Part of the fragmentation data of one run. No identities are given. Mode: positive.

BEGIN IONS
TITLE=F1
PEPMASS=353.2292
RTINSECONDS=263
95.0550 71
115.0443 62
161.1344 72
162.0577 59
163.1123 61
202.1029 154
214.0501 55
229.0601 108
247.0979 113
247.9330 57
259.1312 65
333.1589 70
335.2265 65
353.2279 999
END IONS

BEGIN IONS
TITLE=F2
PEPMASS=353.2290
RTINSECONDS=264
137.0978 71
145.0675 88
158.0572 74
165.0429 72
204.0958 73
227.1860 75
231.1046 68
237.9629 73
243.0636 78
247.9320 117
280.9737 68
351.1822 112
351.2150 129
353.2280 999
END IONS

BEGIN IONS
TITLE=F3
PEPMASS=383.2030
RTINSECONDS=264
107.0960 109
123.1197 135
135.0822 68
138.0734 91
151.0757 104
153.0535 109
195.1085 67
209.0782 136
210.0853 999
211.0942 201
239.0950 81
266.0647 69
295.1141 938
381.2568 79
END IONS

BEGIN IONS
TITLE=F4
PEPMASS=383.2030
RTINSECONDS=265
110.0778 90
124.1178 56
151.0745 102
153.0530 119
191.1072 50
209.0801 146
210.0873 999
211.0897 150
221.0810 67
239.0940 107
243.0491 53
273.1388 52
295.1164 414
383.2045 84
END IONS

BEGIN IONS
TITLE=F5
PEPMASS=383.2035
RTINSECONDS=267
151.0769 252
153.0563 132
179.0394 91
193.0835 106
195.1046 89
202.1140 74
209.0816 114
210.0881 999
225.1115 172
235.0951 116
239.0865 95
241.0698 77
283.1148 93
295.1135 99
END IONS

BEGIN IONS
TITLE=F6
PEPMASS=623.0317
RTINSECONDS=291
289.9427 75
331.9524 120
351.9583 96
393.9701 223
413.9767 157
415.9717 150
455.9862 200
457.9822 67
475.9928 228
477.9880 377
540.0047 999
541.0075 126
558.0164 346
623.0314 954
END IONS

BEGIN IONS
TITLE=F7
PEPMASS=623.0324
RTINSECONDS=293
289.9423 64
331.9526 117
351.9601 85
393.9707 229
413.9756 148
415.9720 131
455.9879 197
457.9827 82
475.9931 227
477.9891 376
540.0057 999
541.0083 120
558.0162 333
623.0316 884
END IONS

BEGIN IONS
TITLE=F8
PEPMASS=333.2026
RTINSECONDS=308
107.0900 72
121.1013 41
135.1220 44
185.0551 37
205.0902 34
207.0920 36
231.0634 50
260.0941 39
275.2013 35
278.2257 69
317.2097 47
324.2185 44
331.1955 65
333.2030 999
END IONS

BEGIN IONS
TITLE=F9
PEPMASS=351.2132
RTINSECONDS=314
102.0992 99
161.1316 32
191.1093 31
207.1021 32
211.0951 274
227.0615 75
228.0637 57
231.0522 46
245.0680 104
263.0858 46
264.0909 48
283.0802 30
333.1680 30
351.2116 999
END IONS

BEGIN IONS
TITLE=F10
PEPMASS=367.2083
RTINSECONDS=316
205.1202 92
207.0998 999
208.1047 169
221.1149 130
224.1289 58
242.1387 82
279.1188 49
333.2054 97
END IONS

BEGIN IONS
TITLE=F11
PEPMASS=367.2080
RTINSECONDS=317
170.1171 70
205.1202 78
207.1002 999
208.1035 127
221.1180 73
224.1282 67
233.1123 42
242.1393 49
279.1184 92
333.2000 101
END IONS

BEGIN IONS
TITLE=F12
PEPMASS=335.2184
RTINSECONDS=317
128.0607 43
145.0381 55
145.1069 59
168.1364 51
209.0743 57
221.0791 45
223.1323 47
225.1097 136
226.1116 67
227.1375 45
235.0643 69
244.0967 55
333.2014 242
335.2183 999
END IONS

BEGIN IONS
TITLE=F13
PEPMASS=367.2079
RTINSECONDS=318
119.0896 50
145.0961 60
154.1252 63
191.1075 56
195.0995 60
207.1005 999
208.1021 98
220.1100 58
221.1129 105
224.1317 88
242.1374 72
246.1237 55
279.1195 53
333.1987 156
END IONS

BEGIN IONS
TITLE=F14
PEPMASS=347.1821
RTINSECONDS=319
95.0884 76
97.0700 75
121.1040 129
134.0681 72
139.0782 78
148.0810 77
171.1124 74
202.1153 78
207.1018 145
247.0930 999
261.1143 201
269.0930 84
331.1454 77
347.1825 609
END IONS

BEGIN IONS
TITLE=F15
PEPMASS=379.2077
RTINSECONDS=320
98.9926 80
145.1075 75
209.1303 91
221.0811 78
265.0706 68
275.1738 100
293.2047 137
294.1868 77
303.1979 105
331.1822 87
347.1772 116
376.2564 111
377.2633 132
379.2068 999
END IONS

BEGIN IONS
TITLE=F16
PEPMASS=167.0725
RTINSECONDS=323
95.0559 423
111.0481 94
121.0327 999
122.0366 140
123.0469 125
149.0635 82
151.0775 67
END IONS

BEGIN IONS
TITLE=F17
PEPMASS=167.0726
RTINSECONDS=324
95.0542 419
96.0595 42
105.0749 56
110.0396 49
111.0505 131
121.0330 999
122.0369 128
123.0481 619
124.0912 46
139.0426 53
149.0627 143
151.0794 275
END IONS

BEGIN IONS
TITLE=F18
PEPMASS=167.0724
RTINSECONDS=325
95.0554 691
96.0588 94
111.0494 249
112.0521 61
121.0336 999
122.0343 128
123.0492 160
138.9943 41
139.0462 40
149.0640 145
151.0796 124
END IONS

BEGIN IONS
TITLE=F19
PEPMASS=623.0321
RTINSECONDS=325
289.9431 59
331.9534 137
351.9600 84
393.9708 197
413.9753 137
415.9707 132
455.9862 192
457.9817 58
475.9931 210
477.9891 380
540.0063 923
541.0093 103
558.0175 306
623.0332 999
END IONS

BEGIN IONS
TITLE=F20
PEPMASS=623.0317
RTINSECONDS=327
289.9430 65
331.9558 92
351.9601 68
393.9695 222
413.9768 165
415.9715 138
455.9868 172
457.9820 57
475.9928 204
477.9887 415
540.0055 969
541.0089 120
558.0156 340
623.0330 999
END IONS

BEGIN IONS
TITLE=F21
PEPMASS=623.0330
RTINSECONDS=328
289.9436 62
331.9528 131
351.9615 72
393.9695 210
413.9753 119
415.9716 137
455.9884 175
457.9841 58
475.9940 216
477.9898 369
540.0064 957
541.0109 107
558.0172 315
623.0327 999
END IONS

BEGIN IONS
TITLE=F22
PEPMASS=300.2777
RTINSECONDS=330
102.0957 251
123.1198 224
140.1465 999
141.1458 217
209.1524 317
235.1648 443
250.2548 258
264.2622 260
275.2028 189
280.2652 972
281.2658 265
282.2797 242
284.2926 903
298.3056 864
END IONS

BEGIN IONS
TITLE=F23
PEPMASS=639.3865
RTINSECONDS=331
120.0885 58
240.1635 60
254.1762 51
256.1713 88
282.2815 86
283.2765 50
300.2877 177
318.2995 480
331.1890 999
332.1886 261
333.2018 87
335.2182 812
465.2433 94
468.3019 60
END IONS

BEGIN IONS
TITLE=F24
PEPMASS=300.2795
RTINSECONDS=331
135.1210 124
140.1478 999
141.1490 213
209.1525 264
235.1693 227
254.2844 253
264.2664 143
270.2856 215
280.2633 699
281.2671 302
282.2802 532
284.2732 133
284.3007 218
298.3088 309
END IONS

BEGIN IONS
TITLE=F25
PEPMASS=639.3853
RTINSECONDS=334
331.1865 999
332.1891 171
333.2017 60
335.2171 179
END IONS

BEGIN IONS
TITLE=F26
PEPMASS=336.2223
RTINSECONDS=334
95.0933 69
97.9930 84
115.1168 97
165.0695 78
171.0666 82
206.0787 87
224.1271 69
231.2118 104
243.0876 71
251.1209 73
259.0851 78
278.1465 92
334.2098 88
336.2216 999
END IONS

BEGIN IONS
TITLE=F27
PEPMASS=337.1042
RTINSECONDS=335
107.0952 36
145.0527 49
148.0767 32
165.0469 35
195.1075 32
207.1276 36
224.1332 35
277.1282 29
277.2143 31
284.2743 44
335.2201 720
337.1031 999
END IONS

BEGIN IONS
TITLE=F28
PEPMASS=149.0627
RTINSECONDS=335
105.0393 999
105.1934 44
106.0446 143
149.0649 121
END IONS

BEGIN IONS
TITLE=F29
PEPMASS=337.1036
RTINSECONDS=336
121.0325 95
121.1033 116
125.0984 73
133.1127 81
140.0727 95
174.9946 66
191.1075 92
203.1153 95
224.1337 135
247.2305 71
278.1413 65
335.1136 73
335.2180 883
337.1021 999
END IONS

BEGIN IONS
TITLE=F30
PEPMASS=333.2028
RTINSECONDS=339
123.1213 32
133.1047 32
149.0618 236
154.1316 31
161.0465 33
178.0362 35
202.1057 36
205.0996 44
207.1376 44
213.1129 30
247.1299 31
276.1251 32
331.1896 60
333.2032 999
END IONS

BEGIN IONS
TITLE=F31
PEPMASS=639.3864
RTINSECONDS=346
331.1873 999
332.1906 207
333.2023 167
END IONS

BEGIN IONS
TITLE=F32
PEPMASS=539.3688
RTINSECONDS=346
154.1614 306
180.1781 53
208.1709 450
210.1860 142
222.1843 102
224.1991 65
268.1916 131
293.2585 171
295.2745 70
313.2484 89
321.2549 66
339.2612 102
367.2574 999
368.2588 221
END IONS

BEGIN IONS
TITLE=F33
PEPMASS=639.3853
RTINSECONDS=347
293.2094 54
331.1880 999
332.1917 168
333.2023 518
334.2077 72
END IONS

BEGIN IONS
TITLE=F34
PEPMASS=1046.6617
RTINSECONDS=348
146.0946 26
183.1526 49
354.1809 25
359.1693 36
367.1880 28
384.2156 25
439.2867 31
467.2583 24
543.3612 24
662.3266 29
663.3721 25
738.4539 33
1044.6471 30
1046.6644 999
END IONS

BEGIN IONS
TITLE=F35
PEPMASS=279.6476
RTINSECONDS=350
95.0933 124
104.1119 164
149.0178 200
149.1350 65
163.1575 68
167.0232 75
184.0759 999
190.9655 142
198.9653 95
202.1098 64
216.9817 235
228.9790 252
240.1003 235
254.9971 65
END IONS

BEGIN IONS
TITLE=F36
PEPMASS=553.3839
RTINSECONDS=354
166.1268 47
168.1768 283
194.1193 75
222.1870 327
224.2011 187
268.1898 77
307.2752 118
309.2874 82
325.2130 125
327.2635 48
353.2794 89
381.2741 999
382.2782 290
394.2940 68
END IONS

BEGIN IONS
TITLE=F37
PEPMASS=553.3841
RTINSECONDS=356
142.1293 71
168.1750 380
194.1219 59
222.1848 335
223.1882 68
224.2024 184
268.1853 82
307.2751 163
309.2859 86
325.2076 124
353.2824 102
381.2725 999
382.2738 305
394.3012 74
END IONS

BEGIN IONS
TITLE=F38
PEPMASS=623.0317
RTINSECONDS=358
289.9444 60
331.9533 115
351.9587 90
393.9697 242
413.9766 122
415.9720 130
455.9861 174
457.9841 58
475.9929 220
477.9884 394
540.0048 987
541.0082 118
558.0165 335
623.0308 999
END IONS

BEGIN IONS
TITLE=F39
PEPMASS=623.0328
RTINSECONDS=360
289.9439 69
331.9552 107
351.9607 57
393.9707 216
413.9740 135
415.9722 159
455.9848 186
457.9822 59
475.9932 206
477.9883 427
540.0050 994
541.0079 119
558.0154 314
623.0317 999
END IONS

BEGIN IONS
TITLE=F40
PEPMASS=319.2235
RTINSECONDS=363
130.0882 54
135.1208 53
136.1154 61
151.0801 62
165.0091 124
165.0949 53
184.0799 62
254.2831 76
263.0907 71
282.2865 71
301.2104 160
302.2127 63
317.1818 84
319.2235 999
END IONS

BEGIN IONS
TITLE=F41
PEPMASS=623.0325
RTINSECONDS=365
289.9427 69
331.9521 122
351.9607 87
393.9706 220
413.9757 154
415.9725 158
455.9869 200
457.9839 70
475.9937 205
477.9891 382
540.0060 927
541.0095 113
558.0170 334
623.0325 999
END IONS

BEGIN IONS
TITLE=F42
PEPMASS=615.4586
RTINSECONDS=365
301.2122 135
319.2227 999
320.2269 192
END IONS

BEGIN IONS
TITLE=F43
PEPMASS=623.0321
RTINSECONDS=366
192.0671 92
289.9434 88
331.9531 143
351.9576 80
393.9703 250
413.9750 144
415.9717 132
455.9858 226
475.9934 244
477.9883 416
540.0049 999
541.0088 108
558.0173 351
623.0322 991
END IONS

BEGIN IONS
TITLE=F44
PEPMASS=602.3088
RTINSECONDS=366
192.0669 999
193.0699 133
210.0790 73
313.2719 110
END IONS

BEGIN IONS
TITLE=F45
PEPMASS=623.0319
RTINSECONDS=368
192.0673 57
289.9429 57
331.9533 98
351.9599 72
393.9713 176
413.9771 132
415.9726 115
455.9863 152
475.9937 171
477.9908 310
540.0058 874
541.0066 90
558.0177 288
623.0333 999
END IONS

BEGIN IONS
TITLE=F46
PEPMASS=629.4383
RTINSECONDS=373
207.0995 130
317.2077 999
318.2112 213
351.1838 40
END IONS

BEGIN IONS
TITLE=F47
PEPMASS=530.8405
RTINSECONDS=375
118.1268 316
129.1059 76
184.1711 354
212.1656 891
213.1695 102
231.2085 90
269.1860 999
270.1900 161
299.1705 81
310.2119 66
340.2585 227
368.2532 360
369.2575 100
453.3091 113
END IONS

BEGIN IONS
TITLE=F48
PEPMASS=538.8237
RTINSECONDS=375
289.1561 16
338.6900 34
352.1942 26
361.1983 20
381.2179 25
438.2357 15
466.2710 22
466.7681 15
520.8134 50
521.3150 29
529.8190 231
530.3198 139
530.8193 45
538.8222 999
END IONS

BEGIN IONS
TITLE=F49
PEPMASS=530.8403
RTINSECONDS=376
118.1262 322
129.1070 145
184.1724 387
212.1655 952
213.1704 125
231.2086 137
269.1864 999
270.1865 206
299.1729 74
317.2085 72
340.2603 255
356.1928 121
368.2538 405
453.3071 110
END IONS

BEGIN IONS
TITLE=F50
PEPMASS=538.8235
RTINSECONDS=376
317.6648 37
338.6862 69
352.1875 37
355.1976 38
361.2012 33
381.2148 46
457.2619 35
520.8162 53
521.3193 43
529.8162 232
530.3189 181
530.8235 48
536.6146 63
538.8228 999
END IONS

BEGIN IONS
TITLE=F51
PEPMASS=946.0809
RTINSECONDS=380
355.1967 203
374.2380 95
440.2498 326
441.2510 83
653.3622 272
654.3646 101
738.4147 367
739.4175 164
754.4830 999
755.4843 425
756.4915 103
768.4997 213
769.5029 130
851.4998 125
END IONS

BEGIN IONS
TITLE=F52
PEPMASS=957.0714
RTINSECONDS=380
270.1472 119
355.1989 343
440.2480 491
441.2531 140
653.3615 281
738.4180 318
739.4171 198
754.4787 309
755.4817 122
769.4896 284
776.4659 999
777.4696 492
790.4832 163
851.5007 166
END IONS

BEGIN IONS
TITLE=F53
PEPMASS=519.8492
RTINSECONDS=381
184.1702 207
212.1642 825
214.1185 180
257.1232 149
269.1864 999
270.1917 211
270.2144 157
271.1389 182
271.1780 206
299.1710 270
340.2579 263
356.1928 216
368.2524 427
384.2227 151
END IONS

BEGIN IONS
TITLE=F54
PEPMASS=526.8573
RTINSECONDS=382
198.1858 556
226.1803 764
227.1827 126
257.1259 148
271.1413 180
271.1776 159
283.2019 999
284.2074 187
299.1707 340
328.1967 140
354.2723 171
356.1925 261
382.2704 365
441.2804 154
END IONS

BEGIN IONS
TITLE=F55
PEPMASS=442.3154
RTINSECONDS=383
114.0577 52
140.0725 77
142.0522 132
142.0899 110
156.0673 129
158.0831 455
168.0687 139
184.0625 116
186.0774 999
187.0811 133
188.0914 87
396.3080 52
414.3164 104
424.3042 94
END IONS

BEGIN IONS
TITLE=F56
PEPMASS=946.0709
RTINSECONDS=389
282.1805 136
353.1993 195
355.1969 286
440.2493 432
631.4254 409
632.4291 155
653.3625 350
654.3663 140
738.4161 330
755.4696 167
768.5009 217
769.4850 999
770.4876 420
837.4866 194
END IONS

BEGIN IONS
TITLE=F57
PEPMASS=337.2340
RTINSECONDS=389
100.1186 49
140.1104 52
142.1633 47
207.1009 999
208.1020 157
241.0715 50
259.0820 85
261.2173 86
278.2529 151
279.2272 42
279.2578 43
296.2582 434
297.2612 112
335.1877 77
END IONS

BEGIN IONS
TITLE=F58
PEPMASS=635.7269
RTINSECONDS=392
169.1351 141
197.1298 237
199.1089 546
242.1496 147
270.1444 965
271.1473 150
282.1807 619
283.1835 122
299.1703 318
355.1960 999
356.2024 184
384.2226 199
395.2630 149
440.2487 385
END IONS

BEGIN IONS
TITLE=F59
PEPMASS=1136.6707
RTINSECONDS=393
270.1432 79
355.1958 462
356.1973 77
440.2484 999
441.2525 200
568.3070 149
653.3604 659
654.3623 245
738.4139 865
739.4166 353
740.4206 89
851.4977 222
852.5042 111
1136.6700 95
END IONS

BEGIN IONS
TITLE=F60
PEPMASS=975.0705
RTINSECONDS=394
270.1458 134
355.1969 467
440.2510 290
527.2868 130
653.3735 241
738.4118 650
768.4998 217
790.4808 999
791.4942 272
792.4882 174
851.4921 172
972.0716 149
972.5534 122
975.0786 352
END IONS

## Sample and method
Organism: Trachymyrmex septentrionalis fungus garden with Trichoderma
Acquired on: impact
Extract: dichloromethane-methanol 2:1
Material: fungus garden
Title: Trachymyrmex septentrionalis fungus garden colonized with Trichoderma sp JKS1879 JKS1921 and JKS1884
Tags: Fungus garden, Trichoderma
Repository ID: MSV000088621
